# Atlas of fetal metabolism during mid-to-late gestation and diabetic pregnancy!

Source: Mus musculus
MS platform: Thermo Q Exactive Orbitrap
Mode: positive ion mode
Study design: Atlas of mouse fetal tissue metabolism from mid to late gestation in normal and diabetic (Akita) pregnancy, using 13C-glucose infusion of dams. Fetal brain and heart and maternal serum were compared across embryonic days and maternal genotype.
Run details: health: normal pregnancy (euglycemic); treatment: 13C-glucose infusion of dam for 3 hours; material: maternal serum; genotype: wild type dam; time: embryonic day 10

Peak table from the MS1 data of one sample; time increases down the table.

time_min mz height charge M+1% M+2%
7.79 330.060 2.0e5 - - -
7.79 217.169 8.5e4 - - -
7.84 308.090 3.0e5 - - -
7.84 517.127 2.2e5 - - -
7.84 227.113 1.6e5 - - -
7.84 191.074 1.3e5 - - -
7.84 477.113 1.1e5 - - -
7.84 143.081 1.1e5 - - -
7.84 265.023 1.1e5 - - -
7.89 826.099 3.6e5 2 61 -
7.89 376.063 2.8e5 - - -
7.89 288.074 2.3e5 - - -
7.89 328.081 1.8e5 - - -
7.89 271.569 1.8e5 - - -
7.89 139.017 1.5e5 - - -
7.89 346.019 1.3e5 - - -
7.89 709.959 1.3e5 - - -
7.89 216.063 9.7e4 - - -
7.89 433.330 8.1e4 - - -
7.93 339.034 3.0e5 - - -
7.93 287.054 2.8e5 - - -
7.93 82.760 2.8e5 - - -
7.93 623.133 2.3e5 - - -
7.93 175.031 2.2e5 - - -
7.93 247.092 1.8e5 - - -
7.93 393.044 1.4e5 - - -
7.93 420.317 7.4e4 - - -
7.93 97.992 6.9e4 - - -
7.93 450.212 6.5e4 - - -
7.98 314.917 3.6e5 - - -
7.98 645.603 3.4e5 - - -
7.98 406.075 3.2e5 - - -
7.98 415.050 2.9e5 - - -
7.98 315.008 2.7e5 - - -
7.98 323.055 2.5e5 - - -
7.98 829.094 2.4e5 - - -
7.98 330.970 1.8e5 - - -
7.98 331.011 1.7e5 - - -
7.98 810.121 1.7e5 1 76 61
7.98 331.000 1.6e5 - - -
7.98 294.157 1.5e5 - - -
7.98 649.096 1.5e5 - - -
7.98 332.093 1.2e5 - - -
7.98 828.094 1.2e5 - - -
7.98 744.723 7.9e4 - - -
7.98 283.281 6.9e4 - - -
7.98 241.154 6.7e4 - - -
8.04 293.060 3.6e5 - - -
8.04 293.070 3.5e5 - - -
8.04 959.161 2.7e5 1 82 53
8.04 813.115 1.6e5 - - -
8.04 637.114 1.6e5 2 70 -
8.04 293.025 1.6e5 - - -
8.04 420.108 1.5e5 - - -
8.04 78.766 1.2e5 - - -
8.04 146.043 9.6e4 - - -
8.04 374.103 9.0e4 - - -
8.04 276.195 8.3e4 - - -
8.04 123.040 7.8e4 - - -
8.09 315.129 3.5e5 - - -
8.09 315.086 3.1e5 - - -
8.09 76.040 2.2e5 - - -
8.09 337.048 2.2e5 - - -
8.09 371.074 1.4e5 - - -
8.09 943.183 1.3e5 - - -
8.09 400.243 8.4e4 - - -
8.09 175.107 7.8e4 - - -
8.14 176.094 1.3e5 - - -
8.14 164.091 1.1e5 - - -
8.19 161.083 1.9e5 - - -
8.19 164.074 1.9e5 - - -
8.19 363.034 1.5e5 - - -
8.19 113.071 1.4e5 - - -
8.19 116.071 9.4e4 - - -
8.19 144.065 7.1e4 - - -
8.19 212.103 7.0e4 - - -
8.19 168.043 6.4e4 - - -
8.19 70.065 4.9e4 - - -
8.19 158.044 3.4e4 - - -
8.24 334.081 2.5e5 - - -
8.24 286.102 2.2e5 - - -
8.24 212.176 1.2e5 - - -
8.24 350.154 1.0e5 - - -
8.24 351.108 1.0e5 - - -
8.24 685.046 4.3e4 - - -
8.24 276.076 4.2e4 - - -
8.30 354.010 1.9e5 - - -
8.30 235.136 1.3e5 - - -
8.30 212.105 8.6e4 - - -
8.30 235.116 8.5e4 - - -
8.30 191.066 4.8e4 - - -
8.30 248.169 2.3e4 - - -
8.35 173.021 3.3e5 - - -
8.35 234.993 2.6e5 - - -
8.35 247.128 1.2e5 - - -
8.35 560.077 1.0e5 - - -
8.35 88.112 8.0e4 - - -
8.35 213.094 7.7e4 - - -
8.35 549.151 6.2e4 - - -
8.35 215.094 5.7e4 - - -
8.35 297.005 4.5e4 - - -
8.35 565.128 4.1e4 - - -
8.35 682.084 3.7e4 - - -
8.40 446.178 3.6e5 1 18 -
8.40 277.121 2.7e5 - - -
8.40 257.073 2.1e5 - - -
8.40 278.125 1.8e5 - - -
8.40 313.069 7.3e4 - - -
8.40 279.128 6.9e4 - - -
8.40 584.099 6.8e4 - - -
8.40 275.071 5.8e4 - - -
8.40 789.463 5.5e4 - - -
8.40 230.139 5.5e4 - - -
8.40 292.009 5.1e4 - - -
8.40 665.072 5.0e4 - - -
8.40 441.052 4.3e4 - - -
8.40 491.146 3.9e4 - - -
8.40 106.086 3.6e4 - - -
8.40 279.043 3.1e4 - - -
8.40 850.258 3.0e4 - - -
8.40 135.066 2.1e4 - - -
8.46 192.032 1.5e5 - - -
8.46 205.081 9.7e4 - - -
8.46 212.084 9.2e4 - - -
8.46 371.996 8.7e4 - - -
8.46 360.148 7.3e4 - - -
8.46 215.066 6.2e4 - - -
8.46 680.051 6.2e4 1 50 -
8.46 664.074 5.5e4 - - -
8.46 699.022 5.4e4 - - -
8.46 195.042 3.2e4 - - -
8.46 343.123 3.1e4 - - -
8.46 208.190 3.0e4 - - -
8.51 212.126 1.2e5 - - -
8.51 370.998 8.5e4 - - -
8.51 305.145 5.4e4 - - -
8.51 240.142 5.0e4 - - -
8.51 663.075 4.8e4 - - -
8.51 679.053 4.2e4 - - -
8.51 124.097 2.8e4 - - -
8.51 116.107 2.6e4 - - -
8.51 174.112 1.8e4 - - -
8.56 126.102 1.9e5 - - -
8.56 206.066 4.3e4 - - -
8.56 447.989 2.3e4 - - -
8.56 193.097 2.1e4 - - -
8.61 176.066 2.6e5 1 14 -
8.61 263.012 5.4e4 - - -
8.61 345.059 3.9e4 - - -
8.61 171.005 3.4e4 - - -
8.61 365.104 3.1e4 - - -
8.61 523.070 2.8e4 - - -
8.61 109.076 2.6e4 - - -
8.61 246.133 2.0e4 - - -
8.67 315.157 1.2e5 - - -
8.67 122.081 7.5e4 - - -
8.67 371.186 6.3e4 - - -
8.67 760.015 2.7e4 - - -
8.67 318.087 1.6e4 - - -
8.67 228.232 1.5e4 - - -
8.72 329.094 2.2e5 1 11 -
8.72 353.026 1.8e5 - - -
8.72 285.068 1.6e5 - - -
8.72 377.144 1.2e5 - - -
8.72 212.084 9.9e4 - - -
8.72 429.978 7.9e4 - - -
8.72 315.020 5.5e4 - - -
8.72 250.050 4.6e4 - - -
8.72 212.074 4.4e4 - - -
8.72 157.080 3.8e4 - - -
8.72 257.152 3.6e4 - - -
8.72 647.098 3.2e4 - - -
8.72 136.097 3.1e4 - - -
8.72 339.037 3.1e4 - - -
8.72 212.137 3.1e4 - - -
8.72 744.037 2.5e4 - - -
8.72 492.987 2.5e4 - - -
8.72 375.007 2.4e4 - - -
8.72 393.056 2.3e4 - - -
8.78 400.144 3.3e5 1 15 -
8.78 234.076 2.4e5 - - -
8.78 337.048 2.2e5 1 17 13
8.78 231.061 2.1e5 - - -
8.78 248.087 8.0e4 - - -
8.78 315.059 6.9e4 - - -
8.78 667.085 4.6e4 - - -
8.78 334.123 4.6e4 - - -
8.78 309.165 4.4e4 - - -
8.78 162.039 4.0e4 - - -
8.78 359.030 3.6e4 - - -
8.78 112.087 3.0e4 - - -
8.78 631.123 2.8e4 - - -
8.78 382.133 2.5e4 - - -
8.78 651.107 2.5e4 - - -
8.78 342.201 1.8e4 - - -
8.78 284.196 1.7e4 - - -
8.78 101.071 1.5e4 - - -
8.78 313.014 1.4e4 - - -
8.83 331.052 1.5e5 - - -
8.83 349.053 1.0e5 - - -
